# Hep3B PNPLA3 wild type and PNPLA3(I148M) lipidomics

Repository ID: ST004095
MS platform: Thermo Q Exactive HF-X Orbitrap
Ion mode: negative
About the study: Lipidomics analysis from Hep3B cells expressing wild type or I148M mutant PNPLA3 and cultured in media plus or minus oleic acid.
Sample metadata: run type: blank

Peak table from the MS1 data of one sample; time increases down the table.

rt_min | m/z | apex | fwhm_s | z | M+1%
22.55 | 226.985 | 2.9e4 | 37 | - | -
22.55 | 832.858 | 2.9e4 | 8 | - | -
22.56 | 274.088 | 3.2e4 | 23 | - | -
22.56 | 231.925 | 2.4e4 | 9 | - | -
22.58 | 474.286 | 3.2e4 | 21 | - | -
22.58 | 624.868 | 2.8e4 | 13 | - | -
22.58 | 355.322 | 2.7e4 | 10 | - | -
22.58 | 288.865 | 2.3e4 | 8 | - | -
22.59 | 569.495 | 3.3e4 | 9 | - | -
22.61 | 752.721 | 3.6e4 | 11 | - | -
22.61 | 1030.876 | 2.9e4 | 12 | - | -
22.61 | 771.578 | 2.7e4 | 13 | - | -
22.62 | 686.509 | 3.2e4 | 4 | - | -
22.62 | 509.402 | 2.2e4 | 7 | - | -
22.62 | 207.088 | 2.2e4 | 6 | - | -
22.64 | 585.535 | 3.5e4 | 34 | - | -
22.64 | 801.844 | 3.0e4 | 6 | - | -
22.64 | 691.556 | 2.9e4 | 7 | - | -
22.65 | 469.913 | 3.0e4 | 14 | - | -
22.65 | 472.408 | 2.9e4 | 15 | - | -
22.65 | 525.490 | 2.7e4 | 12 | - | -
22.65 | 247.820 | 2.0e4 | 10 | - | -
22.67 | 203.929 | 3.4e4 | 45 | - | -
22.67 | 295.951 | 3.3e4 | 23 | - | -
22.67 | 615.503 | 3.3e4 | 9 | - | -
22.68 | 1044.858 | 3.5e4 | 12 | - | -
22.68 | 525.452 | 3.5e4 | 26 | - | -
22.68 | 313.239 | 3.4e4 | 12 | - | -
22.68 | 693.653 | 3.3e4 | 26 | - | -
22.68 | 239.129 | 3.1e4 | 28 | - | -
22.68 | 501.440 | 2.7e4 | 22 | - | -
22.68 | 300.920 | 2.3e4 | 43 | - | -
22.70 | 302.828 | 3.0e4 | 15 | - | -
22.70 | 215.005 | 2.6e4 | 20 | - | -
22.70 | 692.857 | 2.5e4 | 7 | - | -
22.71 | 290.866 | 3.0e4 | 20 | - | -
22.71 | 257.176 | 2.8e4 | 14 | - | -
22.71 | 201.940 | 2.7e4 | 7 | - | -
22.71 | 535.509 | 2.0e4 | 11 | - | -
22.73 | 740.848 | 3.3e4 | 20 | - | -
22.73 | 249.030 | 3.2e4 | 4 | - | -
22.73 | 563.466 | 2.8e4 | 8 | - | -
22.73 | 521.494 | 2.6e4 | 5 | - | -
22.73 | 577.557 | 2.3e4 | 10 | - | -
22.74 | 497.421 | 2.3e4 | 14 | - | -
22.74 | 226.911 | 2.1e4 | 12 | - | -
22.75 | 595.568 | 3.3e4 | 17 | - | -
22.77 | 272.020 | 3.7e4 | 12 | - | -
22.77 | 485.403 | 3.0e4 | 12 | - | -
22.77 | 773.813 | 2.9e4 | 13 | - | -
22.77 | 645.151 | 2.3e4 | 10 | - | -
22.79 | 845.870 | 3.4e4 | 6 | - | -
22.80 | 506.982 | 3.1e4 | 11 | - | -
22.80 | 714.540 | 2.4e4 | 15 | - | -
22.81 | 308.916 | 3.6e4 | 13 | - | -
22.81 | 443.373 | 3.0e4 | 9 | - | -
22.81 | 451.416 | 2.4e4 | 14 | - | -
22.83 | 810.910 | 3.3e4 | 17 | - | -
22.84 | 250.109 | 2.8e4 | 20 | - | -
22.84 | 245.901 | 2.2e4 | 6 | - | -
22.86 | 469.914 | 3.3e4 | 18 | - | -
22.86 | 231.986 | 3.2e4 | 12 | - | -
22.86 | 230.986 | 2.8e4 | 15 | - | -
22.87 | 503.882 | 3.1e4 | 7 | - | -
22.87 | 774.645 | 3.0e4 | 18 | - | -
22.89 | 229.108 | 3.6e4 | 24 | - | -
22.89 | 770.961 | 3.0e4 | 25 | - | -
22.89 | 643.534 | 2.9e4 | 13 | - | -
22.89 | 823.624 | 2.9e4 | 14 | - | -
22.89 | 317.232 | 2.4e4 | 8 | - | -
22.89 | 379.156 | 2.3e4 | 5 | - | -
22.89 | 598.550 | 2.3e4 | 4 | - | -
22.90 | 430.927 | 3.6e4 | 22 | - | -
22.90 | 1080.862 | 3.1e4 | 12 | - | -
22.90 | 280.898 | 2.7e4 | 25 | - | -
22.90 | 483.470 | 2.1e4 | 5 | - | -
22.92 | 650.655 | 3.5e4 | 27 | - | -
22.92 | 815.861 | 3.1e4 | 14 | - | -
22.92 | 686.509 | 2.7e4 | 9 | - | -
22.92 | 212.999 | 2.6e4 | 11 | - | -
22.93 | 816.607 | 3.4e4 | 12 | - | -
22.93 | 203.060 | 3.1e4 | 12 | - | -
22.93 | 687.484 | 2.9e4 | 6 | - | -
22.93 | 257.176 | 2.8e4 | 7 | - | -
22.93 | 547.403 | 2.2e4 | 6 | - | -
22.95 | 229.090 | 3.2e4 | 42 | - | -
22.95 | 215.129 | 3.1e4 | 57 | - | -
22.95 | 313.239 | 3.1e4 | 36 | - | -
22.95 | 239.129 | 2.7e4 | 11 | - | -
22.96 | 497.458 | 3.6e4 | 34 | - | -
22.96 | 302.830 | 3.0e4 | 24 | - | -
22.98 | 333.938 | 3.0e4 | 11 | - | -
22.98 | 453.926 | 2.7e4 | 39 | - | -
22.99 | 437.400 | 3.3e4 | 15 | - | -
22.99 | 801.844 | 3.0e4 | 10 | - | -
22.99 | 691.556 | 2.8e4 | 12 | - | -
22.99 | 683.605 | 2.5e4 | 9 | - | -
22.99 | 888.920 | 2.2e4 | 7 | - | -
23.01 | 521.494 | 3.0e4 | 11 | - | -
23.02 | 295.952 | 3.4e4 | 130 | - | -
23.02 | 742.923 | 3.3e4 | 12 | - | -
23.02 | 443.373 | 3.2e4 | 14 | - | -
23.02 | 701.616 | 3.1e4 | 8 | - | -
23.02 | 522.914 | 2.7e4 | 16 | - | -
23.02 | 285.207 | 2.3e4 | 7 | - | -
23.04 | 636.638 | 3.5e4 | 13 | - | -
23.04 | 535.510 | 3.3e4 | 9 | - | -
23.04 | 401.925 | 3.2e4 | 13 | - | -
23.04 | 657.584 | 2.5e4 | 8 | - | -
23.04 | 287.866 | 2.1e4 | 11 | - | -
23.05 | 686.592 | 3.6e4 | 43 | - | -
23.05 | 650.516 | 3.5e4 | 12 | - | -
23.05 | 816.608 | 3.4e4 | 7 | - | -
23.05 | 507.478 | 2.7e4 | 20 | - | -
23.05 | 225.113 | 1.6e4 | 11 | - | -
23.08 | 355.322 | 3.6e4 | 88 | - | -
23.08 | 688.958 | 3.3e4 | 40 | - | -
23.08 | 546.926 | 2.8e4 | 8 | - | -
23.08 | 469.453 | 2.3e4 | 8 | - | -
23.09 | 497.421 | 3.1e4 | 9 | - | -
23.09 | 843.891 | 2.7e4 | 7 | - | -
23.09 | 313.165 | 1.9e4 | 7 | - | -
23.11 | 207.088 | 2.6e4 | 16 | - | -
23.11 | 472.407 | 2.4e4 | 9 | - | -
23.11 | 566.901 | 2.3e4 | 14 | - | -
23.12 | 845.870 | 2.8e4 | 10 | - | -
23.12 | 782.610 | 2.6e4 | 10 | - | -
23.14 | 740.848 | 3.4e4 | 19 | - | -
23.14 | 613.566 | 3.2e4 | 11 | - | -
23.14 | 512.477 | 2.9e4 | 6 | - | -
23.14 | 257.176 | 2.5e4 | 7 | - | -
23.15 | 1013.877 | 3.2e4 | 41 | - | -
23.15 | 456.414 | 2.8e4 | 32 | - | -
23.15 | 392.956 | 2.7e4 | 7 | - | -
23.15 | 251.092 | 2.2e4 | 11 | - | -
23.17 | 638.594 | 3.5e4 | 34 | - | -
23.17 | 598.549 | 3.4e4 | 4 | - | -
23.18 | 299.980 | 3.5e4 | 14 | - | -
23.18 | 215.005 | 2.7e4 | 12 | - | -
23.18 | 525.491 | 2.4e4 | 8 | - | -
23.21 | 479.447 | 2.9e4 | 15 | - | -
23.21 | 302.832 | 2.9e4 | 5 | - | -
23.21 | 260.036 | 2.8e4 | 11 | - | -
23.23 | 212.999 | 2.3e4 | 10 | - | -
23.24 | 730.657 | 2.9e4 | 6 | - | -
23.26 | 477.334 | 2.8e4 | 8 | - | -
23.26 | 231.925 | 2.6e4 | 5 | - | -
23.26 | 682.619 | 2.4e4 | 8 | - | -
23.26 | 581.139 | 2.2e4 | 6 | - | -
23.27 | 687.485 | 3.1e4 | 10 | - | -
23.27 | 730.581 | 3.0e4 | 18 | - | -
23.27 | 593.444 | 2.7e4 | 8 | - | -
23.27 | 242.498 | 2.5e4 | 14 | - | -
23.27 | 507.876 | 1.9e4 | 7 | - | -
23.29 | 290.866 | 3.0e4 | 16 | - | -
23.29 | 362.876 | 2.8e4 | 9 | - | -
23.29 | 230.986 | 2.7e4 | 17 | - | -
23.29 | 472.407 | 2.3e4 | 12 | - | -
23.30 | 248.969 | 2.2e4 | 11 | - | -
23.32 | 816.608 | 3.7e4 | 17 | - | -
23.32 | 430.927 | 2.5e4 | 6 | - | -
23.32 | 215.005 | 2.1e4 | 5 | - | -
23.33 | 1044.857 | 3.2e4 | 19 | - | -
23.33 | 613.566 | 3.0e4 | 14 | - | -
23.33 | 541.447 | 2.8e4 | 8 | - | -
23.33 | 441.395 | 2.7e4 | 12 | - | -
23.33 | 439.888 | 2.6e4 | 8 | - | -
23.33 | 308.916 | 2.5e4 | 11 | - | -
23.33 | 664.670 | 2.1e4 | 8 | - | -
23.35 | 570.519 | 3.7e4 | 42 | - | -
23.35 | 229.090 | 3.4e4 | 8 | - | -
23.35 | 280.898 | 3.1e4 | 23 | - | -
23.35 | 862.594 | 3.0e4 | 27 | - | -
23.35 | 1030.876 | 2.7e4 | 11 | - | -
23.36 | 640.912 | 3.5e4 | 33 | - | -
23.36 | 857.572 | 2.3e4 | 6 | - | -
23.38 | 686.592 | 3.2e4 | 23 | - | -
23.38 | 1019.838 | 2.9e4 | 6 | - | -
23.38 | 241.108 | 1.8e4 | 8 | - | -
23.39 | 683.605 | 3.4e4 | 20 | - | -
23.39 | 239.129 | 3.3e4 | 35 | - | -
23.40 | 521.495 | 2.5e4 | 12 | - | -
23.40 | 630.447 | 2.5e4 | 7 | - | -
23.42 | 479.447 | 3.4e4 | 4 | - | -
23.42 | 581.139 | 2.4e4 | 7 | - | -
23.43 | 1142.846 | 3.6e4 | 19 | - | -
23.45 | 302.829 | 3.5e4 | 37 | - | -
23.45 | 437.400 | 3.2e4 | 16 | - | -
23.45 | 290.866 | 2.8e4 | 11 | - | -
23.45 | 201.940 | 2.5e4 | 42 | - | -
23.45 | 497.421 | 2.4e4 | 14 | - | -
23.46 | 585.344 | 3.3e4 | 34 | - | -
23.46 | 789.806 | 3.1e4 | 4 | - | -
23.46 | 212.999 | 2.6e4 | 11 | - | -
23.48 | 226.911 | 2.8e4 | 13 | - | -
23.48 | 441.395 | 2.8e4 | 21 | - | -
23.48 | 231.985 | 2.4e4 | 14 | - | -
23.49 | 775.792 | 3.7e4 | 10 | - | -
23.49 | 299.980 | 2.9e4 | 27 | - | -
23.49 | 719.730 | 2.7e4 | 14 | - | -
23.51 | 229.090 | 2.5e4 | 10 | - | -
23.52 | 569.494 | 3.6e4 | 22 | - | -
23.52 | 472.408 | 3.3e4 | 6 | - | -
23.52 | 386.940 | 3.0e4 | 35 | - | -
23.52 | 1080.862 | 3.0e4 | 13 | - | -
23.52 | 520.933 | 2.7e4 | 7 | - | -
23.52 | 507.876 | 2.6e4 | 7 | - | -
23.52 | 231.925 | 2.4e4 | 5 | - | -
23.52 | 549.451 | 1.9e4 | 6 | - | -
23.54 | 705.575 | 2.5e4 | 6 | - | -
23.54 | 294.982 | 2.4e4 | 8 | - | -
23.55 | 593.444 | 3.5e4 | 11 | - | -
23.55 | 701.617 | 3.3e4 | 58 | - | -
23.55 | 225.897 | 3.2e4 | 4 | - | -
23.55 | 845.871 | 3.1e4 | 9 | - | -
23.55 | 650.868 | 2.8e4 | 6 | - | -
23.55 | 498.916 | 2.5e4 | 5 | - | -
23.55 | 463.326 | 2.3e4 | 11 | - | -
23.57 | 740.848 | 2.9e4 | 15 | - | -
23.58 | 823.624 | 3.3e4 | 18 | - | -
23.58 | 530.310 | 3.3e4 | 39 | - | -
23.58 | 260.036 | 2.4e4 | 4 | - | -
23.61 | 233.154 | 2.7e4 | 17 | - | -
23.61 | 537.435 | 2.3e4 | 10 | - | -
23.63 | 691.698 | 3.5e4 | 36 | - | -
23.63 | 243.160 | 3.3e4 | 77 | - | -
23.63 | 317.951 | 3.0e4 | 65 | - | -
23.64 | 691.557 | 3.2e4 | 4 | - | -
23.64 | 215.005 | 3.1e4 | 4 | - | -
23.64 | 507.478 | 3.1e4 | 11 | - | -
23.64 | 451.416 | 2.9e4 | 14 | - | -
23.65 | 789.808 | 3.2e4 | 7 | - | -
23.65 | 364.880 | 2.4e4 | 15 | - | -
23.67 | 650.655 | 3.6e4 | 35 | - | -
23.67 | 231.925 | 2.9e4 | 10 | - | -
23.67 | 248.980 | 2.8e4 | 4 | - | -
23.67 | 664.670 | 2.7e4 | 18 | - | -
23.67 | 317.232 | 2.7e4 | 9 | - | -
23.68 | 615.503 | 3.6e4 | 19 | - | -
23.68 | 730.657 | 3.3e4 | 6 | - | -
23.68 | 302.833 | 2.6e4 | 7 | - | -
23.68 | 231.985 | 2.3e4 | 11 | - | -
23.68 | 549.525 | 2.1e4 | 5 | - | -
23.70 | 479.447 | 3.3e4 | 16 | - | -
23.70 | 1045.861 | 2.8e4 | 9 | - | -
23.70 | 525.491 | 2.5e4 | 14 | - | -
23.70 | 472.408 | 2.5e4 | 10 | - | -
23.70 | 857.572 | 2.4e4 | 10 | - | -
23.71 | 308.916 | 3.7e4 | 20 | - | -
23.71 | 791.614 | 3.3e4 | 7 | - | -
23.71 | 540.508 | 3.2e4 | 11 | - | -
23.71 | 747.761 | 2.8e4 | 10 | - | -
23.71 | 247.820 | 2.7e4 | 25 | - | -
23.71 | 528.931 | 2.5e4 | 7 | - | -
23.73 | 437.400 | 2.9e4 | 20 | - | -
23.73 | 497.458 | 2.8e4 | 21 | - | -
23.73 | 641.597 | 2.8e4 | 12 | - | -
23.73 | 341.306 | 2.7e4 | 32 | - | -
23.73 | 463.327 | 2.6e4 | 6 | - | -
23.74 | 249.030 | 3.3e4 | 14 | - | -
23.74 | 638.594 | 3.1e4 | 12 | - | -
23.77 | 803.823 | 3.2e4 | 11 | - | -
23.77 | 456.414 | 2.9e4 | 44 | - | -
23.79 | 212.999 | 3.1e4 | 24 | - | -
23.79 | 860.849 | 3.1e4 | 6 | - | -
23.79 | 229.090 | 3.0e4 | 8 | - | -
23.79 | 1080.862 | 2.8e4 | 11 | - | -
23.79 | 265.951 | 2.3e4 | 8 | - | -
23.80 | 782.611 | 3.3e4 | 12 | - | -
23.80 | 693.653 | 3.3e4 | 10 | - | -
23.80 | 789.807 | 3.3e4 | 16 | - | -
23.80 | 230.986 | 3.1e4 | 49 | - | -
23.80 | 299.259 | 2.9e4 | 13 | - | -
23.80 | 225.897 | 2.9e4 | 14 | - | -
23.80 | 460.119 | 2.8e4 | 7 | - | -
23.80 | 250.981 | 2.7e4 | 31 | - | -
23.82 | 740.849 | 2.6e4 | 6 | - | -
23.83 | 816.564 | 3.1e4 | 13 | - | -
23.85 | 1030.876 | 3.6e4 | 27 | - | -
23.85 | 482.336 | 2.9e4 | 31 | - | -
23.85 | 655.571 | 2.9e4 | 11 | - | -
23.85 | 285.207 | 2.7e4 | 8 | - | -
23.85 | 241.108 | 2.4e4 | 9 | - | -
23.85 | 215.129 | 2.0e4 | 9 | - | -
23.86 | 401.926 | 3.3e4 | 24 | - | -
23.86 | 688.958 | 3.1e4 | 20 | - | -
23.86 | 226.985 | 2.9e4 | 6 | - | -
23.86 | 507.479 | 2.8e4 | 4 | - | -
23.86 | 376.904 | 2.1e4 | 9 | - | -
23.88 | 774.645 | 3.5e4 | 21 | - | -
23.88 | 613.566 | 3.0e4 | 11 | - | -
23.88 | 1018.841 | 2.9e4 | 10 | - | -
23.88 | 503.882 | 2.8e4 | 12 | - | -
23.88 | 549.526 | 2.7e4 | 11 | - | -
23.88 | 678.686 | 2.6e4 | 5 | - | -
23.89 | 643.534 | 2.8e4 | 7 | - | -
23.89 | 535.436 | 2.1e4 | 6 | - | -
23.91 | 678.548 | 3.7e4 | 35 | - | -
23.91 | 525.451 | 3.3e4 | 6 | - | -
23.91 | 302.831 | 3.2e4 | 9 | - | -
23.91 | 290.866 | 3.1e4 | 17 | - | -
23.91 | 686.509 | 3.0e4 | 27 | - | -
23.91 | 280.899 | 2.9e4 | 16 | - | -
23.91 | 683.607 | 2.3e4 | 17 | - | -
23.92 | 1044.858 | 3.4e4 | 50 | - | -
23.92 | 598.550 | 2.9e4 | 21 | - | -
23.92 | 451.416 | 2.6e4 | 10 | - | -
23.92 | 483.470 | 2.5e4 | 17 | - | -
23.92 | 563.465 | 2.1e4 | 9 | - | -
23.93 | 271.228 | 3.3e4 | 24 | - | -
23.93 | 439.889 | 3.3e4 | 18 | - | -
23.93 | 209.118 | 2.2e4 | 19 | - | -
23.93 | 245.901 | 1.7e4 | 8 | - | -
23.95 | 313.239 | 3.3e4 | 29 | - | -
23.95 | 581.138 | 3.1e4 | 25 | - | -
23.95 | 463.326 | 3.0e4 | 4 | - | -
23.95 | 623.599 | 2.6e4 | 9 | - | -
23.95 | 460.944 | 2.4e4 | 16 | - | -
23.95 | 800.612 | 2.4e4 | 5 | - | -
23.96 | 699.603 | 3.1e4 | 11 | - | -
23.96 | 528.932 | 2.6e4 | 9 | - | -
23.98 | 520.933 | 3.0e4 | 11 | - | -
23.98 | 705.573 | 2.2e4 | 8 | - | -
23.98 | 506.982 | 2.0e4 | 8 | - | -
23.99 | 862.595 | 3.4e4 | 14 | - | -
23.99 | 302.828 | 2.8e4 | 12 | - | -
23.99 | 537.434 | 2.5e4 | 12 | - | -
23.99 | 638.594 | 2.5e4 | 10 | - | -
24.01 | 796.591 | 3.4e4 | 5 | - | -
24.01 | 384.921 | 3.2e4 | 6 | - | -
24.01 | 299.980 | 3.1e4 | 20 | - | -
24.01 | 671.565 | 2.6e4 | 7 | - | -
24.01 | 626.581 | 2.5e4 | 16 | - | -
24.02 | 722.588 | 3.1e4 | 17 | - | -
24.02 | 501.441 | 3.1e4 | 21 | - | -
24.04 | 705.714 | 3.6e4 | 33 | - | -
24.04 | 443.373 | 3.3e4 | 14 | - | -
24.04 | 730.658 | 2.8e4 | 4 | - | -
24.04 | 458.392 | 2.8e4 | 12 | - | -
24.04 | 229.144 | 2.6e4 | 26 | - | -
24.04 | 367.961 | 2.4e4 | 14 | - | -
24.05 | 498.916 | 2.4e4 | 5 | - | -
24.07 | 493.463 | 3.6e4 | 58 | - | -
24.07 | 774.646 | 3.1e4 | 14 | - | -
24.07 | 845.871 | 2.5e4 | 5 | - | -
24.08 | 645.151 | 2.7e4 | 9 | - | -
24.08 | 231.925 | 2.5e4 | 12 | - | -
24.10 | 714.845 | 3.0e4 | 6 | - | -
24.10 | 733.745 | 3.0e4 | 11 | - | -
24.10 | 683.605 | 2.9e4 | 15 | - | -
24.10 | 563.467 | 2.5e4 | 7 | - | -
24.11 | 302.832 | 3.3e4 | 9 | - | -
24.11 | 482.336 | 3.0e4 | 16 | - | -
24.11 | 549.451 | 2.8e4 | 7 | - | -
24.11 | 498.442 | 2.3e4 | 4 | - | -
24.13 | 507.478 | 2.5e4 | 18 | - | -
24.13 | 692.856 | 2.5e4 | 5 | - | -
24.13 | 469.454 | 2.2e4 | 10 | - | -
24.14 | 260.036 | 3.6e4 | 15 | - | -
24.14 | 497.421 | 3.0e4 | 49 | - | -
24.14 | 693.653 | 3.0e4 | 4 | - | -
24.14 | 280.898 | 2.9e4 | 57 | - | -
24.14 | 707.631 | 2.6e4 | 8 | - | -
24.14 | 317.006 | 2.1e4 | 8 | - | -
24.16 | 525.452 | 3.7e4 | 12 | - | -
24.16 | 299.259 | 3.0e4 | 14 | - | -
24.16 | 225.897 | 2.9e4 | 40 | - | -
24.16 | 421.227 | 2.8e4 | 11 | - | -
24.16 | 718.576 | 2.3e4 | 8 | - | -
24.17 | 384.921 | 3.3e4 | 14 | - | -
24.17 | 624.869 | 3.1e4 | 8 | - | -
24.17 | 730.581 | 2.7e4 | 12 | - | -
24.17 | 483.470 | 2.6e4 | 5 | - | -
24.19 | 472.407 | 3.1e4 | 17 | - | -
24.19 | 636.639 | 3.1e4 | 22 | - | -
24.19 | 441.395 | 2.9e4 | 6 | - | -
24.19 | 384.950 | 2.7e4 | 12 | - | -
24.19 | 291.160 | 2.6e4 | 26 | - | -
24.20 | 521.494 | 3.5e4 | 57 | - | -
24.20 | 686.592 | 3.2e4 | 23 | - | -
24.20 | 701.617 | 3.2e4 | 4 | - | -
24.20 | 485.403 | 3.0e4 | 26 | - | -
24.20 | 501.442 | 2.9e4 | 12 | - | -
24.20 | 229.108 | 2.9e4 | 13 | - | -
24.20 | 250.109 | 2.6e4 | 26 | - | -
24.21 | 458.392 | 3.3e4 | 18 | - | -
24.21 | 705.574 | 2.8e4 | 5 | - | -
24.21 | 215.092 | 2.5e4 | 7 | - | -
24.21 | 271.192 | 2.4e4 | 11 | - | -
24.21 | 858.575 | 1.8e4 | 6 | - | -
24.24 | 437.400 | 3.5e4 | 36 | - | -
24.24 | 862.596 | 3.4e4 | 10 | - | -
24.24 | 569.495 | 3.3e4 | 8 | - | -
24.24 | 687.486 | 3.1e4 | 10 | - | -
24.24 | 627.540 | 3.0e4 | 17 | - | -
24.24 | 290.866 | 3.0e4 | 16 | - | -
24.26 | 1019.841 | 3.3e4 | 7 | - | -
24.26 | 560.443 | 2.7e4 | 21 | - | -
24.26 | 800.612 | 2.5e4 | 10 | - | -
24.26 | 207.066 | 2.1e4 | 9 | - | -
